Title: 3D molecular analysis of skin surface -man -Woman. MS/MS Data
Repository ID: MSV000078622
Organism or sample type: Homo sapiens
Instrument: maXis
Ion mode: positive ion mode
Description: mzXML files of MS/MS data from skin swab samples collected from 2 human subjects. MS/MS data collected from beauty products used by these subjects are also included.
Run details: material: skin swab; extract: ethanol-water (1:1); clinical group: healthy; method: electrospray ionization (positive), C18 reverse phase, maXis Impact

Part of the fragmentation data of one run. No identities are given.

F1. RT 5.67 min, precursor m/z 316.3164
316.321 100
149.060 15
279.241 15
108.087 14
272.136 13
117.068 12
185.101 11
282.269 11
298.305 11
196.052 11
225.138 10
265.181 10
269.276 10
300.277 8
257.099 8
304.271 8
271.270 6
262.959 6

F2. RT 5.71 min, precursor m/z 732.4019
321.207 100
729.413 84
175.115 75
730.450 74
389.892 73
246.147 70
693.425 69
669.394 67
335.160 64
590.363 64
224.163 63
227.124 63
373.719 61
309.169 59
359.214 59
397.244 59
221.142 58
402.957 58

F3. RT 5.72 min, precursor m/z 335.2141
237.056 100
123.039 98
155.114 86
333.206 85
263.134 81
244.116 80
224.011 73
327.073 64
318.207 63
292.139 61
77.902 59
109.066 59
317.192 59
152.105 56
181.078 56
218.940 56
269.128 56
160.107 54

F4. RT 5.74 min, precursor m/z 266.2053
266.206 100
217.127 17
231.775 16
178.886 13
224.061 13
249.186 12
255.080 11
264.162 11
264.281 10
186.901 10
154.102 9
134.937 8
155.080 5
251.204 3

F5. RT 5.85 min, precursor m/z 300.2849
282.278 100
131.047 39
106.085 35
275.256 35
109.101 31
212.203 30
262.196 27
282.234 25
153.126 25
119.082 24
237.170 23
252.269 23
283.286 23
258.260 22
254.267 21
284.287 21
272.203 20
239.243 19

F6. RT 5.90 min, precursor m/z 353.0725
351.213 100
351.256 66
349.209 39
302.036 35
351.090 34
311.144 32
338.283 32
197.080 31
331.302 30
104.999 29
351.128 29
196.008 28
261.223 27
317.171 27
266.191 27
193.118 26
139.145 24
181.124 24

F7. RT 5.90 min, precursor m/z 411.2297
411.235 100
291.249 34
392.156 33
267.039 31
409.193 30
306.160 29
340.656 29
241.145 29
266.145 28
303.314 25
349.209 25
375.252 25
229.047 25
315.122 25
381.178 25
379.218 23
197.013 22
409.291 22

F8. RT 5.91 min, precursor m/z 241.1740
163.076 100
239.194 65
105.038 62
225.174 56
192.806 52

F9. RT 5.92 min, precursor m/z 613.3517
311.125 100
611.380 70
425.253 64
337.107 60
595.347 55
611.416 53
346.133 51
133.865 48
519.703 41
611.313 40
610.327 40
298.130 39
593.373 39
179.030 38
183.106 38
189.128 38
609.307 38
358.272 35

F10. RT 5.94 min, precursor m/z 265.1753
265.176 100
263.195 55
133.099 44
263.129 35
222.183 31
181.121 27
263.166 25

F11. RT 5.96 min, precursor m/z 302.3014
284.292 100
302.305 48
285.300 35
300.210 28
105.077 26
181.084 24
297.110 24
283.171 23
249.265 22
284.082 22
235.908 21
300.337 21
217.118 20
266.286 18
282.277 16
288.139 13
227.075 12
296.140 12

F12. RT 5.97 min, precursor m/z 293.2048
293.205 100
291.194 52
149.065 30
197.133 25
235.135 24
212.112 24
273.034 22
253.116 21
151.115 20
209.941 17
249.142 17
240.251 17
291.147 14
240.047 12

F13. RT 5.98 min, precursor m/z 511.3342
511.339 100
390.688 22
135.116 20
498.237 20
344.163 20
449.312 18
147.112 18
394.446 17
133.102 17
231.140 17
123.079 16
474.254 16
456.352 16
127.122 15
245.141 15
300.231 15
365.771 15
463.214 14

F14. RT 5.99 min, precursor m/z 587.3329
569.326 100
399.237 98
125.094 41
319.174 37
397.226 35
415.239 33
400.230 32
585.363 32
190.871 29
227.131 29
337.104 29
568.723 29
143.106 29
585.798 28
569.377 27
107.084 26
331.183 26
191.105 26

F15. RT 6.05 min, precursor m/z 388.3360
269.248 100
340.740 45
213.078 44
353.208 41
328.223 39
341.207 37
205.138 35
262.231 35
342.731 34
110.108 34
147.083 34
198.923 34
276.253 33
350.192 32
156.055 31
173.096 31
302.296 30
364.694 30

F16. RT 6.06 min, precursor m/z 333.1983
333.200 100
257.157 33
225.157 31
318.221 31
149.060 29
264.097 27
313.256 27
201.129 25
181.140 24
119.964 24
314.155 23
331.208 22
246.135 20
248.859 18
331.153 18
254.029 15
317.207 13

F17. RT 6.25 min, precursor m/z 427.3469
308.296 100
425.228 46
258.122 34
383.966 33
385.176 33
143.111 26
207.754 26
358.144 26
135.081 26
209.154 26
297.955 26
265.111 25
139.148 24
293.202 23
135.118 22
425.276 22
373.285 21
211.006 20

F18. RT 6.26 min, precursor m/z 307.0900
163.078 100
105.034 63
297.299 36
195.939 32
286.075 30
123.079 29
305.175 28
265.065 28
287.187 26
256.105 25
297.155 25
121.019 25
291.202 25
197.052 24
239.114 24
109.101 24
131.905 24
145.000 24

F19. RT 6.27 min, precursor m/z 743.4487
283.154 100
395.244 98
390.892 94
240.130 92
297.124 89
315.699 85
153.096 83
97.098 81
429.210 81
439.306 81
443.072 81
713.345 81
166.126 79
228.142 79
436.241 79
134.998 77
227.129 77
277.181 77

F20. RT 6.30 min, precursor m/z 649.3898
646.390 100
649.396 85
646.331 84
647.351 83
647.420 72
407.135 70
213.174 62
614.885 62
237.117 61
499.725 57
399.223 56
638.376 55
219.099 53
372.331 52
632.781 52
351.233 50
438.217 50
254.216 49

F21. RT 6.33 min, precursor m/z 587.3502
243.174 100
256.238 94
293.211 92
347.214 92
341.221 87
579.767 79
153.090 77
194.092 77
105.068 74
217.185 74
453.251 71
551.406 71
319.169 69
569.333 69
571.315 66
463.284 64
545.975 64
436.006 63

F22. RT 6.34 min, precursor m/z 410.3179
410.319 100
320.868 23
165.053 21
360.248 20
391.293 19
408.261 19
204.961 18
257.045 18
371.149 18
197.099 16
387.205 16
321.164 16
327.188 16
122.973 15
368.176 15
365.184 15
353.275 14
171.075 14

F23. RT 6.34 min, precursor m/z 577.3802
365.136 100
196.039 80
419.244 77
543.379 70
392.207 68
227.126 65
275.133 65
298.085 64
163.110 61
211.130 61
337.270 61
329.178 59
341.163 59
575.370 58
217.946 55
358.140 55
370.275 55
566.806 55

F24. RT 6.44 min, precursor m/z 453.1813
453.184 100
451.274 49
451.652 40
451.311 36
179.137 36
149.057 33
450.916 32
225.916 32
437.252 31
121.100 30
147.081 30
353.212 28
301.224 28
297.196 27
419.237 27
227.075 26
369.132 26
357.128 26

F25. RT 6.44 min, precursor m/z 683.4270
681.440 100
211.155 60
181.087 54
317.204 54
650.380 53
154.125 49
367.215 46
245.119 45
663.417 43
338.112 42
375.253 42
675.357 42
263.110 42
328.219 42
341.205 42
635.411 42
139.122 41
222.124 41

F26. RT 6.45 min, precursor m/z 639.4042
365.138 100
358.171 72
129.845 71
465.298 70
120.086 67
185.135 66
199.108 66
449.278 62
211.139 61
617.253 57
344.244 54
576.849 54
594.323 54
637.156 54
245.749 52
253.202 52
281.202 52
522.289 52

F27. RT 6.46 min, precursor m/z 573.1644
573.172 100
270.141 8
299.079 8
523.877 8
459.221 8
571.285 8
569.197 8
364.249 7
385.225 7
471.215 7
191.115 7
445.237 7
571.373 7
413.239 7
307.185 7
423.277 7
257.141 7
552.572 7

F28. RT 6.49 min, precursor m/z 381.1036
381.107 100
306.163 43
344.184 36
245.159 35
379.234 35
196.058 34
379.139 30
299.231 25
338.202 24
377.874 23

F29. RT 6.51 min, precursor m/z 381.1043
381.110 100
349.774 30
379.140 29
331.138 29
269.209 24
263.198 24
106.040 23
297.237 23
364.173 23
343.243 22
125.056 21
323.676 19
224.008 18
363.235 18
183.100 18
379.198 18
232.087 16
126.951 7

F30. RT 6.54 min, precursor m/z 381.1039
379.295 100
357.756 68
379.203 62
283.244 61
183.141 58
257.071 58
265.046 56
153.093 52
190.799 52
277.993 49
271.150 47
314.000 45
333.250 45
347.286 45
199.097 43
363.653 43
182.081 36
311.055 36

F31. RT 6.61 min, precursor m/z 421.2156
341.265 100
342.268 15
386.231 10
249.158 10
226.955 7
375.303 7
380.188 7
225.217 7
264.240 7
332.085 7
121.063 7
141.082 7
239.185 7
342.311 7
221.851 6
119.089 6
381.169 6
280.241 6

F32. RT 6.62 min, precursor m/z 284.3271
284.331 100
237.217 10
179.161 10
183.977 9
209.079 9
215.021 8
201.172 8
264.233 8
200.904 8
246.223 8
247.236 8
166.129 7
100.904 7
225.085 6
169.123 6
136.008 5
180.153 5
275.890 4

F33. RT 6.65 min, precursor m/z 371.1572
371.163 100
297.886 26
369.151 25
328.197 25
284.265 22
345.202 22
255.188 19
283.252 19
309.174 19
279.266 18
335.292 18
336.291 18
355.321 18
368.249 18
369.304 18
340.168 17
327.190 16
281.712 16

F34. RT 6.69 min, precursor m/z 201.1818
201.185 100
117.086 32
102.923 32
88.985 30
145.118 25
165.058 25
183.176 22
154.132 20
159.963 20
109.099 17
180.148 16

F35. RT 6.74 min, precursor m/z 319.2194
319.223 100
317.205 13
295.757 11
279.146 9
246.154 8
229.161 8
227.820 8
150.836 8
208.096 8
158.973 8
176.975 7
140.881 7
197.790 7
233.031 6
117.095 6
278.143 6
205.132 6
316.152 4

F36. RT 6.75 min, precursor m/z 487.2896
407.334 100
133.085 50
195.126 49
484.362 36
169.196 34
324.777 34
364.310 32
469.320 30
263.209 29
306.379 29
453.345 28
469.786 28
309.274 27
351.217 27
485.289 27
161.098 26
308.295 25
398.997 25

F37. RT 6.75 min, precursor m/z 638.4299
638.426 100
365.143 66
184.071 61
104.061 54
580.747 53
145.111 52
109.070 47
255.231 46
321.165 46
415.869 45
209.154 44
257.148 44
369.683 43
453.172 43
124.998 42
389.280 42
606.843 42
237.130 41

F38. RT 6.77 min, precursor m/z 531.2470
451.369 100
529.356 89
283.060 54
225.139 52
319.224 52
453.367 52
452.391 49
382.812 48
529.191 48
235.129 46
454.724 45
133.083 44
283.175 43
474.331 43
213.221 41
221.134 41
283.221 41
313.101 41

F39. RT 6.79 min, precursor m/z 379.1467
379.152 100
263.196 8
233.013 8
255.205 8
179.153 8
376.248 8
93.056 7
109.099 7
265.192 7
279.160 6
303.173 6
360.677 6
372.002 6
377.309 6
341.200 5
363.304 5
361.308 4
363.199 4

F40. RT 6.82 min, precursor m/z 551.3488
551.355 100
199.091 13
465.242 11
534.325 10
123.130 10
149.137 10
466.295 10
426.757 8
98.034 8
171.068 8
228.129 8
549.376 8
287.134 8
133.088 8
425.094 7
186.097 7
465.152 7
535.331 7

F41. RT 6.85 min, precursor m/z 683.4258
683.432 100
605.420 46
681.483 37
681.428 36
680.318 31
243.119 27
251.195 22
233.074 21
385.188 20
177.136 19
458.284 19
605.477 19
189.049 18
211.142 17
248.920 17
305.151 17
578.371 17
680.426 17

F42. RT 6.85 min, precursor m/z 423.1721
423.178 100
135.077 14
285.174 14
173.130 12
277.247 12
195.096 11
293.107 11
377.206 11
261.217 11
416.727 11
119.089 11
420.286 11
123.117 10
296.196 10
405.260 10
403.311 10
420.926 10
407.269 10

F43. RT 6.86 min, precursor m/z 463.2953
111.039 100
111.113 100
431.776 96
112.994 94
277.224 94
461.404 94
364.216 90
418.810 90
461.260 90
119.087 88
378.162 88
332.162 85
389.297 85
209.149 81
362.228 81
449.329 81
461.298 81
461.765 81

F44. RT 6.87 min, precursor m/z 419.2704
417.377 100
416.371 68
311.293 32
132.103 27
143.109 27
142.940 26
381.214 26
151.128 23
270.129 22
246.158 21
307.185 21
378.712 21
329.187 21
279.160 20
321.237 19
142.887 19
391.798 19
303.228 18

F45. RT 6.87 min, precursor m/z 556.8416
556.848 100
553.867 38
554.371 32
554.875 32
543.924 19
291.141 19
466.243 18
502.360 18
477.215 18
144.074 17
513.836 17
528.791 17
514.978 17
532.289 16
490.819 15
317.172 15
490.322 15
491.291 15

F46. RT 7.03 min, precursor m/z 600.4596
600.466 100
583.436 50
301.274 39
585.444 25
530.424 24
222.147 20
213.217 20
598.827 20
95.090 19
105.070 19
546.394 19
582.348 19
93.107 18
151.085 18
365.127 18
329.193 17
415.296 17
597.432 17

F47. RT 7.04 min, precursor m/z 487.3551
487.358 100
481.938 6
447.166 6
485.351 5
123.008 5
442.355 5
151.146 5
453.304 5
355.215 5
485.308 5
312.175 5
206.125 4
368.217 4
435.218 4
387.228 4
110.949 4
136.087 4
386.203 4

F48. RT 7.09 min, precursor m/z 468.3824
451.361 100
452.353 29
133.085 26
452.385 24
75.075 24
283.177 23
451.317 22
239.966 22
373.291 21
360.207 21
408.341 21
336.243 20
412.268 20
414.242 20
257.243 19
315.150 18
432.312 18
465.369 18

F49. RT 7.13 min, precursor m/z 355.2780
355.282 100
273.139 8
88.007 7
331.299 7
315.295 6
333.306 6
331.247 6
337.277 6
353.179 6
286.199 5
332.296 5
270.937 5
302.040 5
291.262 5
293.280 5
313.286 5
191.005 5
312.267 4

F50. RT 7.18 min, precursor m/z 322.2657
213.814 100
239.135 88
123.986 86
269.138 67
320.164 67
314.795 65
227.051 63
261.179 60
320.231 54
175.957 53
307.290 51
231.981 47
156.932 46
305.833 18

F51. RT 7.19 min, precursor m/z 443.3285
443.333 100
391.073 6
336.777 5
133.092 5
379.316 4
109.101 4
317.282 4
296.970 4
196.248 4
416.483 4
347.327 4
386.697 4
427.378 4
154.093 4
203.079 4
311.073 4
119.087 4
309.278 4

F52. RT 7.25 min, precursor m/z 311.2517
195.173 100
219.049 80
304.118 73
165.129 71
193.088 67
292.268 67
122.975 62
214.012 60
290.899 47
295.253 40

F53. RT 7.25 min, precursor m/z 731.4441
731.451 100
729.435 42
729.924 41
715.530 40
134.104 36
729.380 35
728.768 34
580.846 32
591.670 31
729.606 31
401.257 30
597.363 30
227.144 29
485.264 29
427.249 28
389.217 28
189.041 26
283.264 26

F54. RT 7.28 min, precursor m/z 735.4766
735.486 100
733.405 22
655.342 20
731.459 19
553.637 19
690.290 18
233.154 17
285.101 17
388.007 17
312.296 16
323.163 16
733.496 16
717.399 16
333.193 15
722.948 15
455.252 15
579.388 14
733.055 14

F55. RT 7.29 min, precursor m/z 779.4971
777.537 100
413.411 79
686.421 75
548.348 73
419.242 64
762.504 63
241.113 62
560.613 58
596.437 58
777.458 58
137.890 56
625.431 55
226.950 53
435.337 53
775.984 53
108.087 52
671.402 52
745.464 52

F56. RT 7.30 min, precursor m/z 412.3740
412.379 100
389.227 59
329.263 52
265.238 47
323.202 47
357.697 42
362.202 42
410.784 41
311.295 40
322.852 39
409.768 39
404.864 38
410.300 38
366.331 37
320.314 35
410.216 34
105.071 33
78.043 32

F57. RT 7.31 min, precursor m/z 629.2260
629.235 100
407.241 11
420.338 11
569.468 11
612.397 11
261.109 10
283.258 10
383.007 10
609.455 10
596.382 10
386.181 10
421.318 10
434.347 10
142.067 10
163.108 10
427.365 10
495.141 10
580.728 10

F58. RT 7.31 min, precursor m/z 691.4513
691.454 100
689.460 58
123.117 49
134.871 49
348.314 49
626.380 49
647.319 49
181.856 45
589.857 45
380.250 44
491.330 44
325.276 43
469.286 43
541.216 43
367.155 42
348.734 42
440.324 42
367.130 41

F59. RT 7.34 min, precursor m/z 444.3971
311.296 100
399.410 47
441.281 45
99.051 41
233.189 41
151.830 40
125.094 39
336.273 39
91.067 37
109.105 37
267.104 33
87.076 33
312.304 33
237.028 32
249.101 32
307.115 32
325.301 32
425.257 32

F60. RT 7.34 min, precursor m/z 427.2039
427.208 100
139.108 18
407.341 17
377.016 16
281.141 15
376.039 14
240.210 14
282.250 14
412.297 13
267.260 13
371.207 13
407.292 13
425.314 13
234.044 12
300.289 12
411.303 12
313.263 11
425.359 11

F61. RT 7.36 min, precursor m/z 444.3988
444.403 100
311.292 50
311.256 24
253.227 22
442.415 22
149.098 20
107.086 20
412.228 19
327.343 17
363.308 17
407.232 17
310.066 16
267.732 15
273.261 15
401.354 15
312.297 15
349.209 15
205.158 14

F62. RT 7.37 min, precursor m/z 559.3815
559.380 100
139.082 19
383.272 18
455.318 17
201.155 17
354.908 17
377.271 17
517.242 16
514.336 15
311.241 15
359.222 15
524.387 15
127.070 14
229.191 14
525.390 14
323.215 14
373.261 14
542.392 14

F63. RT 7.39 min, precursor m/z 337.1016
337.102 100
291.188 44
195.179 42
237.200 37
335.219 36
335.255 35
321.325 31
263.984 31
319.216 30
282.909 28
267.716 21
293.846 12

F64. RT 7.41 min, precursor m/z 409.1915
409.195 100
407.270 32
379.223 30
407.170 30
348.169 30
239.237 29
219.132 28
392.239 28
241.211 27
236.906 26
343.801 24
183.144 20
323.162 20
172.986 20
394.402 18
175.121 18
391.243 18
351.300 17

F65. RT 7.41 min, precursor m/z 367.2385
365.136 100
242.170 16
150.834 13
120.145 13
321.268 13
237.194 12
307.195 12
159.969 11
326.200 11
365.219 11
132.998 11
335.190 11
183.939 10
365.660 8
128.957 7
293.277 7
357.937 5
238.185 5

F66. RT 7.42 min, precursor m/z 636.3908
633.407 100
634.437 73
583.340 59
560.400 58
309.281 54
373.204 54
608.590 52
318.183 48
282.190 47
451.322 47
633.443 47
307.227 46
155.075 44
177.126 44
447.268 44
592.364 44
175.071 42
338.210 40

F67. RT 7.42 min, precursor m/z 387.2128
387.214 100
148.982 74
115.073 39
275.279 39
285.107 36
270.220 35
385.246 35
273.150 34
385.406 33
223.062 32
385.294 32
385.199 32
149.989 30
371.322 29
257.176 28
367.371 27
381.851 11
383.666 9

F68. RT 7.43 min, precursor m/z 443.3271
419.257 100
269.200 97
195.015 77
119.087 75
115.044 73
312.728 72
405.660 70
411.433 70
421.212 68
287.103 67
215.181 65
299.186 65
213.258 63
295.144 63
441.353 63
319.227 62
403.177 62
242.790 60

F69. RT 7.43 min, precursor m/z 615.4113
615.415 100
161.827 43
277.193 36
613.408 36
169.056 36
612.716 34
585.385 31
208.182 30
379.343 30
120.092 29
409.204 29
477.179 29
277.205 28
135.056 27
204.138 27
544.378 27
243.116 27
253.107 27

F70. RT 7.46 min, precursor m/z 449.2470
369.298 100
157.099 19
371.302 17
351.285 16
226.952 15
370.306 15
353.291 13
447.314 12
333.320 12
372.297 12
280.211 11
409.199 11
230.879 10
341.182 10
430.412 10
151.069 9
173.198 9
307.272 8

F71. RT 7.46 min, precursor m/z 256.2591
116.003 100
162.164 96
153.905 94
142.913 82
223.949 72
154.090 66
177.120 66
237.108 58
246.732 56
83.034 34
226.030 34

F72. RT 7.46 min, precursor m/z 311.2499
309.138 100
270.276 98
135.081 88
235.917 78
223.065 74
254.137 74
194.124 72
101.078 71
205.198 69
197.220 67
139.143 66
163.154 64
135.118 62
309.236 59
309.285 52
293.291 47
271.003 40
306.373 22

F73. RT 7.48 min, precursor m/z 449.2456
369.298 100
449.243 27
370.299 23
447.318 18
326.210 18
371.309 16
301.224 15
262.141 14
176.938 14
249.108 12
253.154 12
446.393 12
253.189 11
296.147 11
300.900 11
366.231 11
358.664 11
372.893 11

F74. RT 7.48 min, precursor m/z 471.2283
471.234 100
142.940 35
217.107 30
454.397 30
460.313 29
327.160 28
463.132 27
357.094 26
149.096 25
105.075 25
453.335 24
425.003 24
447.154 23
363.240 22
148.121 21
436.341 20
469.355 19
469.420 19
